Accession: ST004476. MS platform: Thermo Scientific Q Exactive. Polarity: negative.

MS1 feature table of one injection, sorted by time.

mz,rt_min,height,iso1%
209.045,2.87,6.4e5,-
150.056,2.87,3.0e5,-
270.618,2.87,2.6e5,39
514.648,2.87,2.2e5,-
359.166,2.87,2.1e5,-
374.175,2.87,1.2e5,-
293.143,2.87,4.3e5,13
260.104,2.87,4.3e5,-
94.030,2.87,2.2e5,-
906.483,2.87,1.8e5,60
452.173,2.87,1.7e5,-
183.102,2.87,1.4e5,-
391.192,2.88,8.4e5,25
471.118,2.88,5.8e5,26
147.066,2.88,5.3e5,-
449.198,2.88,4.2e5,30
347.207,2.88,2.6e5,-
357.061,2.88,1.7e5,-
194.057,2.88,1.5e5,-
503.707,2.88,1.5e5,68
263.140,2.88,1.3e5,-
271.625,2.88,3.4e5,-
591.354,2.88,2.2e5,38
367.212,2.88,1.4e5,-
469.172,2.88,1.2e5,-
365.015,2.89,1.8e5,-
135.895,2.89,4.4e5,-
333.192,2.89,3.6e5,18
160.044,2.89,3.2e5,-
425.154,2.89,2.8e5,30
206.082,2.89,2.6e5,-
572.243,2.89,2.5e5,24
132.900,2.89,2.0e5,-
137.892,2.89,1.6e5,-
570.311,2.89,1.4e5,-
178.027,2.89,1.2e5,-
242.176,2.90,8.2e5,13
408.185,2.90,3.0e5,23
174.056,2.90,2.8e5,-
340.147,2.90,2.4e5,-
338.121,2.90,2.1e5,40
504.243,2.90,1.3e5,-
228.044,2.90,1.2e5,-
339.652,2.90,3.0e5,-
375.122,2.90,2.8e5,-
510.696,2.90,2.3e5,70
412.217,2.90,2.1e5,-
384.185,2.90,1.4e5,-
541.149,2.91,1.7e5,-
365.246,2.91,8.5e5,20
449.174,2.91,3.0e5,30
167.061,2.91,2.6e5,-
331.143,2.92,5.1e5,28
319.176,2.92,4.5e5,20
342.097,2.92,2.5e5,33
229.156,2.92,2.3e5,-
467.208,2.92,2.1e5,-
485.092,2.92,2.1e5,-
440.163,2.92,2.0e5,-
279.127,2.92,1.8e5,-
272.127,2.92,1.4e5,-
460.271,2.92,1.4e5,-
245.139,2.92,1.2e5,-
172.040,2.92,8.9e5,11
661.276,2.92,8.1e5,34
317.161,2.92,5.5e5,-
603.306,2.92,4.1e5,-
643.289,2.92,3.7e5,43
599.320,2.92,3.1e5,34
340.660,2.92,2.2e5,55
354.134,2.92,1.8e5,-
251.096,2.92,1.8e5,-
245.093,2.92,1.6e5,-
315.145,2.92,1.5e5,-
342.134,2.92,1.5e5,-
377.218,2.92,1.4e5,-
528.285,2.92,1.3e5,-
159.056,2.93,5.5e5,-
305.161,2.93,5.3e5,-
443.164,2.93,3.3e5,27
204.066,2.93,2.5e5,-
633.305,2.93,1.8e5,-
634.318,2.93,1.5e5,-
435.202,2.93,1.5e5,-
506.326,2.93,1.3e5,-
552.330,2.93,1.3e5,-
358.980,2.93,1.2e5,-
605.326,2.93,1.2e5,-
452.278,2.94,8.9e5,-
89.970,2.94,4.9e5,-
604.299,2.94,3.6e5,35
595.289,2.94,3.5e5,33
478.295,2.94,3.2e5,-
476.278,2.94,3.1e5,31
568.268,2.94,3.1e5,-
125.946,2.94,2.7e5,-
354.986,2.94,2.6e5,-
356.983,2.94,2.6e5,-
628.363,2.94,1.9e5,32
663.292,2.94,1.7e5,37
